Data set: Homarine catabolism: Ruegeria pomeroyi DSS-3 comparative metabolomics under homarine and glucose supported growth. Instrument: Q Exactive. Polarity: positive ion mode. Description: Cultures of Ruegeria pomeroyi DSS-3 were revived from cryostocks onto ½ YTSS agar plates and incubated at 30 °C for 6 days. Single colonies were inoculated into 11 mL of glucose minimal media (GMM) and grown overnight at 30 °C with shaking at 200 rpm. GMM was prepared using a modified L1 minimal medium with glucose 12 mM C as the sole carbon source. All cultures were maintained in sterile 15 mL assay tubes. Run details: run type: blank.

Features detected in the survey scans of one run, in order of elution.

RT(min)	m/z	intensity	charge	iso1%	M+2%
7.55	152.071	2.6e4	-	-	-
7.57	134.102	1.3e5	-	-	-
7.57	316.188	9.0e4	-	-	-
7.57	102.055	6.3e4	-	-	-
7.57	192.096	6.0e4	-	-	-
7.57	193.102	2.9e4	-	-	-
7.58	138.091	1.1e5	-	-	-
7.58	197.041	8.2e4	-	-	-
7.58	109.068	2.6e4	-	-	-
7.60	205.105	6.2e4	-	-	-
7.60	64.030	5.4e4	-	-	-
7.60	275.116	4.7e4	-	-	-
7.62	154.077	5.1e4	-	-	-
7.62	162.009	5.0e4	-	-	-
7.62	163.075	4.5e4	-	-	-
7.62	478.865	4.4e4	-	-	-
7.62	229.199	4.3e4	-	-	-
7.62	250.178	3.8e4	-	-	-
7.63	62.073	5.1e4	-	-	-
7.63	143.154	4.6e4	-	-	-
7.63	211.077	4.2e4	-	-	-
7.63	104.968	4.2e4	-	-	-
7.63	188.958	3.7e4	-	-	-
7.63	84.058	2.7e4	-	-	-
7.63	90.917	2.5e4	-	-	-
7.65	119.992	1.4e5	-	-	-
7.65	165.988	1.1e5	-	-	-
7.65	123.092	1.0e5	-	-	-
7.65	239.065	9.7e4	-	-	-
7.65	180.383	8.3e4	-	-	-
7.65	181.643	7.0e4	-	-	-
7.65	125.107	6.2e4	-	-	-
7.65	329.280	4.1e4	-	-	-
7.65	163.001	4.1e4	-	-	-
7.65	145.986	3.9e4	-	-	-
7.65	130.086	3.9e4	-	-	-
7.65	95.086	3.0e4	-	-	-
7.66	171.084	5.3e4	-	-	-
7.66	227.295	5.0e4	-	-	-
7.66	150.965	4.8e4	-	-	-
7.66	445.165	4.7e4	-	-	-
7.66	187.144	3.5e4	-	-	-
7.66	88.113	3.2e4	-	-	-
7.66	176.092	2.8e4	-	-	-
7.68	97.084	8.2e4	-	-	-
7.68	100.937	6.4e4	-	-	-
7.68	250.988	4.4e4	-	-	-
7.68	115.948	3.8e4	-	-	-
7.68	144.928	2.5e4	-	-	-
7.69	191.111	1.2e5	-	-	-
7.69	136.994	4.9e4	-	-	-
7.69	116.107	3.8e4	-	-	-
7.69	129.066	3.6e4	-	-	-
7.69	109.076	2.7e4	-	-	-
7.69	188.032	2.6e4	-	-	-
7.71	113.108	7.0e4	-	-	-
7.71	62.983	7.0e4	-	-	-
7.71	167.155	3.2e4	-	-	-
7.72	279.159	3.4e4	-	-	-
7.72	102.034	3.3e4	-	-	-
7.74	139.123	5.5e4	-	-	-
7.74	383.151	4.9e4	-	-	-
7.74	391.961	4.1e4	-	-	-
7.74	104.037	2.6e4	-	-	-
7.74	60.067	2.4e4	-	-	-
7.75	62.073	9.4e4	-	-	-
7.75	123.743	5.4e4	-	-	-
7.75	142.080	5.3e4	-	-	-
7.75	312.122	4.6e4	-	-	-
7.75	257.097	4.4e4	-	-	-
7.75	124.459	4.3e4	-	-	-
7.75	123.081	3.7e4	-	-	-
7.75	356.881	3.1e4	-	-	-
7.75	80.949	2.2e4	-	-	-
7.77	120.102	8.8e4	-	-	-
7.77	278.903	6.2e4	-	-	-
7.77	199.127	5.0e4	-	-	-
7.77	125.110	4.4e4	-	-	-
7.79	136.062	5.8e4	-	-	-
7.79	110.060	2.7e4	-	-	-
7.79	67.030	1.9e4	-	-	-
7.80	125.107	7.8e4	-	-	-
7.80	212.144	4.5e4	-	-	-
7.80	107.061	4.0e4	-	-	-
7.80	218.937	3.8e4	-	-	-
7.80	106.075	3.0e4	-	-	-
7.80	537.166	2.5e4	-	-	-
7.80	105.068	2.5e4	-	-	-
7.80	244.264	2.3e4	-	-	-
7.80	65.027	2.0e4	-	-	-
7.82	124.459	4.7e4	-	-	-
7.82	361.169	4.4e4	-	-	-
7.82	136.076	2.7e4	-	-	-
7.82	154.123	2.1e4	-	-	-
7.83	368.140	4.8e4	-	-	-
7.83	197.128	2.7e4	-	-	-
7.83	346.158	2.4e4	-	-	-
7.83	165.147	2.4e4	-	-	-
7.83	116.107	2.1e4	-	-	-
7.85	196.081	9.6e4	-	-	-
7.85	191.125	3.6e4	-	-	-
7.85	232.119	2.6e4	-	-	-
7.86	139.080	8.2e4	-	-	-
7.86	474.893	4.4e4	-	-	-
7.86	185.128	3.2e4	-	-	-
7.86	179.162	2.4e4	-	-	-
7.86	228.232	1.9e4	-	-	-
7.86	257.150	1.9e4	-	-	-
7.86	94.046	1.7e4	-	-	-
7.88	236.135	1.0e5	-	-	-
7.88	178.130	9.5e4	-	-	-
7.88	142.086	3.1e4	-	-	-
7.88	469.938	2.3e4	-	-	-
7.88	316.284	2.0e4	-	-	-
7.89	154.044	2.6e4	-	-	-
7.89	162.128	2.3e4	-	-	-
7.89	115.095	2.2e4	-	-	-
7.89	137.107	2.2e4	-	-	-
7.91	182.048	4.1e4	-	-	-
7.91	87.064	2.2e4	-	-	-
7.91	152.107	1.7e4	-	-	-
7.93	135.076	3.0e4	-	-	-
7.93	121.076	1.4e4	-	-	-
7.94	134.069	7.3e4	-	-	-
7.94	141.034	3.7e4	-	-	-
7.94	174.113	2.0e4	-	-	-
7.94	180.102	1.7e4	-	-	-
7.94	121.040	1.7e4	-	-	-
7.94	99.045	1.5e4	-	-	-
7.94	245.149	1.5e4	-	-	-
7.96	335.985	4.8e4	-	-	-
7.96	83.086	3.1e4	-	-	-
7.96	158.081	3.0e4	-	-	-
7.96	244.191	2.0e4	-	-	-
7.96	62.037	1.9e4	-	-	-
7.96	120.081	1.6e4	-	-	-
7.97	91.051	1.4e5	-	-	-
7.97	100.087	1.3e5	-	-	-
7.97	99.056	1.3e5	-	-	-
7.97	100.051	1.3e5	-	-	-
7.97	142.080	1.2e5	-	-	-
7.97	127.087	1.1e5	-	-	-
7.97	111.092	9.8e4	-	-	-
7.97	129.066	9.3e4	-	-	-
7.97	88.051	9.0e4	-	-	-
7.97	89.035	8.0e4	-	-	-
7.97	130.061	7.2e4	-	-	-
7.97	99.092	7.1e4	-	-	-
7.97	76.076	6.4e4	-	-	-
7.97	143.081	6.2e4	-	-	-
7.97	152.082	5.7e4	-	-	-
7.97	117.103	5.6e4	-	-	-
7.97	127.062	5.3e4	-	-	-
7.97	195.088	5.2e4	-	-	-
7.97	172.109	5.2e4	-	-	-
7.97	100.040	5.2e4	-	-	-
7.97	113.046	5.0e4	-	-	-
7.97	159.077	4.9e4	-	-	-
7.97	105.067	4.8e4	-	-	-
7.97	199.127	4.7e4	-	-	-
7.97	157.097	4.6e4	-	-	-
7.97	118.062	4.5e4	-	-	-
7.97	204.124	3.5e4	-	-	-
7.97	115.051	3.5e4	-	-	-
7.97	279.159	3.5e4	-	-	-
7.97	198.124	3.4e4	-	-	-
7.97	111.067	3.2e4	-	-	-
7.97	139.087	3.0e4	-	-	-
7.97	148.097	2.7e4	-	-	-
7.97	144.102	2.6e4	-	-	-
7.97	278.211	2.5e4	-	-	-
7.97	155.118	2.5e4	-	-	-
7.97	157.170	2.2e4	-	-	-
7.97	245.095	2.0e4	-	-	-
7.97	164.107	1.8e4	-	-	-
7.97	72.045	1.8e4	-	-	-
7.97	229.192	1.7e4	-	-	-
7.97	276.143	1.5e4	-	-	-
7.99	337.983	5.0e4	-	-	-
7.99	439.891	2.6e4	-	-	-
7.99	355.368	1.9e4	-	-	-
7.99	340.145	1.9e4	-	-	-
8.00	160.097	1.8e4	-	-	-
8.02	91.125	1.5e4	-	-	-
8.04	189.139	1.3e4	-	-	-
8.05	119.083	5.8e4	-	-	-
8.05	172.153	1.5e4	-	-	-
8.05	493.327	1.4e4	-	-	-
8.07	93.138	1.2e5	-	-	-
8.07	112.051	4.1e4	-	-	-
8.07	122.547	1.9e4	-	-	-
8.07	217.107	1.5e4	-	-	-
8.07	211.108	1.4e4	-	-	-
8.07	306.181	1.3e4	-	-	-
8.08	315.845	2.2e4	-	-	-
8.08	125.096	1.3e4	-	-	-
8.10	166.050	4.1e4	-	-	-
8.10	256.227	1.6e4	-	-	-
8.10	515.745	1.5e4	-	-	-
8.10	198.113	1.4e4	-	-	-
